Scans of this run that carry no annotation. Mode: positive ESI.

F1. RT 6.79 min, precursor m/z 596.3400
529.282 999
511.271 952
531.291 661
530.285 608
512.275 550
496.245 450
495.240 442
513.269 419
480.217 288
532.301 264
497.244 219
533.294 159
481.220 146
482.215 98
494.231 83
498.246 66
514.286 64
303.088 47
515.291 43
116.972 39
237.042 29
309.098 28
573.322 25
95.086 25
321.099 24
255.052 23
450.239 22

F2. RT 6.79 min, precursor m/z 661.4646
661.464 999
549.412 154
550.411 19

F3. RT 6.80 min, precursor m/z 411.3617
95.086 999
109.101 698
163.148 691
189.164 665
121.101 654
107.086 621
135.117 514
149.132 514
81.070 510
203.179 489
177.164 409
161.132 394
229.195 382
175.148 374
119.086 349
133.101 349
147.117 338
123.117 336
93.070 276
187.148 273
215.179 262
191.179 203
393.351 203
201.164 196
411.362 185
69.070 177
159.117 168
105.070 165
137.133 164
83.086 154
173.132 147
257.226 126
243.211 117
145.101 116
231.210 115
97.101 113

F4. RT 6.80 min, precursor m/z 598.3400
513.268 999
531.279 965
532.281 633
514.270 613
533.292 580
497.236 507
498.241 484
482.213 312
534.296 304
515.275 224
499.245 173
100.112 161
483.213 131
496.229 92
516.282 65
535.296 55
500.244 45
118.967 37
530.282 37
484.214 31
481.212 30
305.085 29
512.263 29
452.238 26
296.072 25
257.047 25

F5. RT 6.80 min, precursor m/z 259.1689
213.164 999
171.117 165
259.169 121
157.101 107
145.101 87
214.167 78
107.086 75
143.085 71
231.174 70
185.132 68
119.086 63
131.086 51
105.070 42
81.070 39
133.101 35
177.091 34
189.091 32
95.086 30
93.070 24
159.117 23
173.132 22
241.158 22
121.101 21

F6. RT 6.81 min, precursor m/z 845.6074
718.508 999
601.429 730
557.440 258
719.510 233
492.339 225
602.430 143
517.371 139
493.336 136
226.179 102
446.335 73
375.262 62
392.288 59
672.496 58
60.045 55
248.162 50
558.442 43
86.097 42
353.279 35
619.438 20

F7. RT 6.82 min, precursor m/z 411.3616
95.086 999
163.148 689
109.101 673
189.164 655
107.086 652
121.101 610
135.117 523
149.132 500
81.070 487
161.132 402
177.164 400
203.179 393
133.101 326
119.086 324
147.117 300
123.117 296
93.070 296
175.148 289
229.195 266
187.148 257
215.179 251
69.070 195
191.180 194
190.167 175
105.070 170
159.117 155
164.151 152
83.086 133
204.183 123
393.351 122
201.164 120
243.210 118
137.132 117
67.055 116
411.363 116
231.210 115

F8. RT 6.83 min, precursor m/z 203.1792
203.179 999
147.117 585
133.101 519
95.086 374
119.086 324
161.132 296
109.101 286
105.070 262
107.086 249
81.070 174
121.101 148
69.070 105
175.148 89
93.070 84
91.055 55
135.117 53
55.055 53
67.055 49
123.117 42
160.124 33
148.120 32
159.117 31
83.086 30
134.104 30
79.055 29
174.140 27
120.089 26
97.101 26
145.101 15
108.089 14
110.105 14
96.089 14
146.104 13
131.085 13

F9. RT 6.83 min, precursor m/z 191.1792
191.179 999
121.101 880
95.086 783
135.117 758
107.086 532
109.101 496
69.070 330
93.070 275
83.086 237
149.132 229
81.070 145
64.022 143
97.101 132
55.055 104
123.117 78
79.055 70
136.120 57
67.055 54
105.070 50
145.101 48
57.070 47
108.089 44
64.026 31
91.054 24
96.089 24
111.117 22
120.089 22
122.105 21
148.121 19
163.148 19

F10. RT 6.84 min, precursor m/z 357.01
357.010 999
341.987 394
340.993 58
342.990 29
268.995 12
313.992 8

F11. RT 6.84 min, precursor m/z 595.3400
511.273 999
529.284 919
495.242 423
531.299 412
480.218 231
496.250 221
512.277 145
530.287 130
513.286 102
494.235 72
532.301 54
481.223 44
303.090 34

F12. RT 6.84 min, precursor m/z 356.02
339.991 999
356.018 894
341.988 556
340.994 319
63.945 97
266.998 36
311.996 35
322.988 23

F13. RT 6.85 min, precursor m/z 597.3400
513.268 999
531.280 868
512.275 456
497.239 455
533.295 438
530.285 406
496.243 271
532.295 264
498.244 218
482.214 200
514.271 165
515.295 146
481.220 95
534.297 88
529.282 74
495.236 70
511.271 41
95.086 30
454.255 29
109.102 27
118.968 26
499.249 26
81.070 25
107.086 24
483.213 23
467.259 23
119.085 22
480.211 21
278.912 21

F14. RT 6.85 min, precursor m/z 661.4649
661.465 999
549.412 130
550.419 16
643.452 6

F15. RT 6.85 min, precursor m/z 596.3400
511.272 999
529.283 949
531.293 642
530.286 551
512.275 517
495.241 498
496.246 462
513.268 412
480.216 309
532.303 228
497.246 188
533.296 141
481.220 140
482.213 91
494.230 76
514.287 58
498.243 54
95.086 48
121.102 42
514.245 41
131.085 27
116.972 22
465.268 21
479.206 20
93.071 20
515.279 20

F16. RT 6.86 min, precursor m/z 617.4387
617.438 999
505.386 104
506.391 15

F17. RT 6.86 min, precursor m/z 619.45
619.453 999
507.401 104
506.391 13
508.407 12

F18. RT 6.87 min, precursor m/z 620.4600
620.457 999
507.402 222
508.405 99

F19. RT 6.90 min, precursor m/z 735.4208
457.232 999
735.421 379
441.237 136
458.235 103
679.358 77
253.080 44
514.265 41
499.245 39
513.259 38
181.072 36
237.086 31
370.200 31
371.208 31
471.208 30
472.220 28
179.044 23
678.348 21
399.189 20

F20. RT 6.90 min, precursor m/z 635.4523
635.450 999
523.398 106
507.403 79
617.440 56
618.447 12
508.407 12
89.060 11
524.397 9

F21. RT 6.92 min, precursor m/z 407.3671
95.086 999
81.070 647
137.133 567
109.101 548
123.117 371
407.367 369
135.117 346
107.086 339
121.101 328
149.133 314
147.117 288
133.101 264
161.132 255
189.164 254
69.071 221
201.164 206
173.133 205
119.086 200
175.148 196
203.179 196
159.117 193
145.101 190
227.179 188
105.070 185
163.148 183
187.148 183
93.070 165
83.086 159
213.164 152
185.132 150
269.226 149
215.179 146
255.210 134
283.242 129
229.195 127
217.195 117

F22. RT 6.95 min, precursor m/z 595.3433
529.285 999
511.274 980
531.300 438
495.242 371
465.268 285
457.263 237
496.249 234
480.218 220
512.277 140
530.289 126
513.286 113
485.295 87
450.248 78
467.286 75
245.085 75
95.086 63
494.235 62
81.071 59
466.273 49
294.077 46
109.102 46
121.102 45
532.306 30
497.257 26
509.257 26
105.071 26
458.264 24
107.086 24
571.328 24
233.085 23
481.223 23
303.091 22
135.118 21

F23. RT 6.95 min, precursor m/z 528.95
482.914 999
478.883 882
464.903 280
287.012 177
288.019 125
317.023 97
431.867 94
479.885 94
483.917 86
446.889 83
481.919 83
289.025 73
402.911 72
370.920 64
229.120 59
260.025 56
297.184 53
481.331 47
477.887 29
428.926 25
59.061 25
459.264 25
429.896 24

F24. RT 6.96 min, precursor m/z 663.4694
663.469 999
603.460 61
551.429 17
604.465 7
550.415 6

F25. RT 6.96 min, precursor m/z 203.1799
203.180 999
147.117 640
95.086 409
133.102 347
121.102 281
109.102 269
107.086 268
119.086 263
161.133 189
105.070 179
81.071 177
93.071 108
175.148 96
69.071 73
135.117 68
91.055 59
123.117 59
55.055 40
83.086 39
148.121 37
67.055 36
160.121 35
146.105 32
120.089 31
57.071 30
79.055 29
145.102 26
159.117 16
134.105 16

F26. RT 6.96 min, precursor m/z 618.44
618.444 999
505.388 214
506.392 98
507.402 25
573.450 9
499.362 8

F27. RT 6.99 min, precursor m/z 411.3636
95.086 999
163.149 858
107.086 614
121.102 560
109.102 500
149.133 458
189.165 417
81.071 379
135.117 376
175.149 291
203.180 285
119.086 261
93.071 252
123.118 240
161.133 236
177.164 235
133.102 207
147.117 203
191.180 172
187.149 157
105.071 123
69.071 108
201.165 94
231.212 94
411.364 93
67.055 90
137.133 79
159.118 78
179.144 78
83.086 73
173.133 70
215.181 57
79.055 52
217.196 52
229.196 50
297.259 47

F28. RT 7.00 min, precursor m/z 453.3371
201.164 999
121.102 979
107.086 864
109.102 860
175.149 839
95.086 799
149.133 796
119.086 734
187.148 681
133.102 643
159.117 578
145.101 563
177.164 557
173.133 497
311.237 495
189.164 462
161.133 436
213.164 398
407.333 384
215.180 377
81.071 376
147.117 375
135.117 357
93.070 349
163.148 314
123.117 274
105.071 258
83.086 256
231.175 237
163.112 227
199.149 227
241.195 225
299.201 212
227.180 195
435.325 194
157.102 194

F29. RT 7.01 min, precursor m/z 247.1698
201.164 999
133.102 524
177.092 405
119.086 343
159.117 324
145.102 264
107.086 234
95.086 198
173.133 173
105.071 148
131.086 143
93.071 139
121.102 124
147.117 101
163.076 100
202.168 96
55.055 86
81.071 79
229.160 79
161.133 75
247.170 72
109.102 67
191.108 62
173.096 61
69.071 61
83.086 57
203.179 50
187.112 50
229.196 48
159.081 43
187.149 39
175.149 36
165.091 35
149.097 34
67.055 33
135.117 32

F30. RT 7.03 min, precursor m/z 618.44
618.442 999
505.387 49
506.391 28
573.450 16
507.400 13
599.429 12
574.455 12
600.442 9
589.445 9

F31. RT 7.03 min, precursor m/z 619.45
619.451 999
507.402 32
499.358 18
506.393 16
601.440 8

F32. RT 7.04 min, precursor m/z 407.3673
95.086 999
81.070 536
109.102 513
137.133 466
123.117 443
187.148 425
107.086 377
121.101 370
135.117 359
149.133 354
407.371 327
161.132 313
147.117 303
133.101 285
189.164 279
69.071 275
201.164 261
119.086 242
203.179 233
163.148 227
173.133 219
215.179 207
159.117 203
105.070 197
255.211 196
93.070 193
145.101 187
227.179 186
175.148 178
269.225 169
83.086 167
177.164 139
213.164 137
199.148 137
185.132 134
171.117 127

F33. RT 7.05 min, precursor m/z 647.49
647.486 999
534.426 12

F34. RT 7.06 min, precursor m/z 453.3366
81.071 999
175.148 942
201.164 941
107.086 876
121.101 822
133.101 808
187.148 773
295.242 740
95.086 686
109.102 598
189.164 535
159.117 519
147.117 509
119.086 492
135.117 482
173.133 466
145.101 431
161.132 393
177.164 386
149.133 379
105.070 374
93.070 367
215.180 354
199.148 322
213.164 295
123.118 246
163.148 234
185.132 229
131.086 223
203.180 213
407.332 206
137.096 192
171.117 191
219.174 168
231.175 162
83.086 154

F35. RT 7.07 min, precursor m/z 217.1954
217.195 999
161.133 711
147.117 522
109.102 476
95.086 459
133.101 437
121.102 379
135.117 311
119.086 303
107.086 269
105.070 260
175.149 236
81.071 221
123.117 203
93.070 146
69.071 129
159.117 92
83.086 90
67.055 88
149.133 67
55.055 66
91.055 65
189.164 63
79.055 44
162.137 39
137.133 37
148.120 36
134.105 34
97.102 30
57.071 19
171.117 17
174.140 17
131.086 16
176.151 15
136.120 14

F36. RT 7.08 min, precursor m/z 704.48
643.455 999
644.458 654
704.480 196
531.403 142
532.406 67
645.462 60

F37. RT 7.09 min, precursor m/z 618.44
618.442 999
505.386 112
507.401 96
506.389 45
599.429 27
600.433 14
573.450 9

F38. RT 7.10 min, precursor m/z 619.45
619.454 999
507.402 123
508.407 13

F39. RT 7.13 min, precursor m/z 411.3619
95.086 999
229.195 889
109.101 778
135.117 750
121.101 647
81.070 619
107.086 585
189.164 554
215.179 516
163.148 462
119.086 440
161.132 438
149.132 438
123.117 387
393.351 374
177.163 361
147.117 357
203.179 343
133.101 337
175.148 319
257.227 298
187.148 285
173.132 281
213.163 273
159.117 268
69.070 246
145.101 221
201.164 209
241.194 207
255.210 205
93.070 203
105.070 195
243.210 177
137.132 166
83.086 165
269.226 156

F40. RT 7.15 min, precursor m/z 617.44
617.438 999
505.386 159
506.390 24

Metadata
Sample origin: Euphorbiaceae
Instrument: Q-Exactive Plus
Preparation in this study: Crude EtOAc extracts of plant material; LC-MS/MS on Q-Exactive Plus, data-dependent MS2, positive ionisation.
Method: Q-Exactive Plus, ddMS2, positive mode
Extract: ethyl acetate
Setting: New Caledonia
Material: plant crude extract
Data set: New Caledonian Euphorbiaceae part2
